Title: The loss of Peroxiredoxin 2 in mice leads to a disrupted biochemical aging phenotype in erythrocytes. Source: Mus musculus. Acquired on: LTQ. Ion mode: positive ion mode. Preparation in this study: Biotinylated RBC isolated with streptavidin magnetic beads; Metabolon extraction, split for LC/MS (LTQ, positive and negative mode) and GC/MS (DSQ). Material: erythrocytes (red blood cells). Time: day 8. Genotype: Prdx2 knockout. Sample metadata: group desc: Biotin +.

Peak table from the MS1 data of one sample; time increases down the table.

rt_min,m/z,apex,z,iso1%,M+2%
3.33,207.0,2.7e4,-,-,-
3.33,125.2,1.1e4,-,-,-
3.33,390.5,1.1e4,-,-,-
3.33,263.1,9.9e3,-,-,-
3.33,129.1,4.8e4,-,-,-
3.33,564.3,4.5e4,1,29,-
3.33,101.2,1.5e4,-,-,-
3.34,578.4,3.1e4,1,23,9
3.34,504.3,1.2e4,-,-,-
3.35,411.7,5.3e4,-,-,-
3.35,409.1,1.6e4,-,-,-
3.35,583.4,1.2e4,1,40,-
3.37,123.1,6.6e4,-,-,-
3.37,304.8,1.1e4,-,-,-
3.38,157.2,3.3e4,-,-,-
3.38,393.2,9.9e3,-,-,-
3.38,122.3,1.1e4,-,-,-
3.38,407.2,9.9e3,-,-,-
3.40,210.0,6.7e4,-,-,-
3.40,174.2,4.6e4,-,-,-
3.40,211.0,4.1e4,-,-,-
3.40,301.0,2.3e4,-,-,-
3.40,409.2,1.7e4,-,-,-
3.40,293.1,9.8e3,-,-,-
3.41,323.3,1.8e4,-,-,-
3.41,341.1,1.1e4,-,-,-
3.42,238.1,1.0e4,-,-,-
3.43,175.0,4.8e4,-,-,-
3.43,608.2,4.4e4,1,28,-
3.43,192.0,3.6e4,-,-,-
3.43,177.0,2.9e4,-,-,-
3.43,146.1,2.7e4,-,-,-
3.43,622.3,2.2e4,1,58,19
3.43,362.3,1.3e4,-,-,-
3.43,286.1,1.2e4,-,-,-
3.44,378.1,2.9e4,-,-,-
3.44,383.4,2.1e4,-,-,-
3.44,379.0,1.6e4,1,41,-
3.44,361.3,1.4e4,-,-,-
3.45,158.2,2.2e4,-,-,-
3.45,251.1,2.2e4,-,-,-
3.45,377.4,1.8e4,-,-,-
3.46,208.1,2.6e4,-,-,-
3.46,408.4,1.5e4,-,-,-
3.46,413.4,1.1e4,-,-,-
3.47,134.2,1.6e4,-,-,-
3.47,329.2,1.3e4,-,-,-
3.48,394.4,8.4e4,-,-,-
3.48,411.0,6.6e4,-,-,-
3.48,176.1,4.0e4,-,-,-
3.48,128.2,1.9e4,-,-,-
3.48,811.0,1.8e4,-,-,-
3.48,412.7,1.8e4,-,-,-
3.48,159.1,2.9e4,-,-,-
3.50,302.1,1.2e4,-,-,-
3.50,318.0,1.0e4,-,-,-
3.50,805.6,1.0e4,-,-,-
3.51,464.0,4.4e4,1,23,-
3.51,470.0,1.1e4,1,46,-
3.51,124.1,8.6e4,-,-,-
3.51,335.3,3.2e4,-,-,-
3.51,652.4,2.9e4,1,33,-
3.51,453.8,2.1e4,-,-,-
3.51,141.2,1.8e4,-,-,-
3.52,342.1,1.7e4,-,-,-
3.52,666.3,1.2e4,1,28,-
3.53,178.1,3.1e4,-,-,-
3.53,412.3,2.4e4,-,-,-
3.53,370.2,9.6e3,-,-,-
3.54,420.0,1.5e4,-,-,-
3.54,433.1,1.2e4,-,-,-
3.54,613.4,1.2e4,-,-,-
3.54,389.3,1.0e4,-,-,-
3.55,241.0,3.7e4,-,-,-
3.55,416.3,3.5e4,-,-,-
3.55,289.1,3.1e4,-,-,-
3.55,220.1,2.5e4,-,-,-
3.55,607.8,2.2e4,-,-,-
3.55,600.0,2.2e4,1,45,-
3.55,282.1,2.0e4,-,-,-
3.55,476.1,1.5e4,-,-,-
3.55,308.1,1.3e4,-,-,-
3.55,761.4,1.2e4,-,-,-
3.55,439.4,1.1e4,-,-,-
3.55,349.2,1.1e4,-,-,-
3.55,437.0,1.0e4,-,-,-
3.55,425.2,5.5e4,-,-,-
3.55,424.2,5.4e4,-,-,-
3.55,426.1,4.4e4,-,-,-
3.55,314.1,3.9e4,-,-,-
3.55,419.2,3.1e4,-,-,-
3.55,611.0,2.2e4,1,53,-
3.55,277.1,1.8e4,-,-,-
3.55,599.1,1.7e4,-,-,-
3.55,413.2,1.7e4,-,-,-
3.55,451.6,1.3e4,-,-,-
3.55,337.0,1.2e4,-,-,-
3.56,316.0,8.2e4,1,27,-
3.56,595.0,7.2e4,-,-,-
3.56,415.3,6.6e4,-,-,-
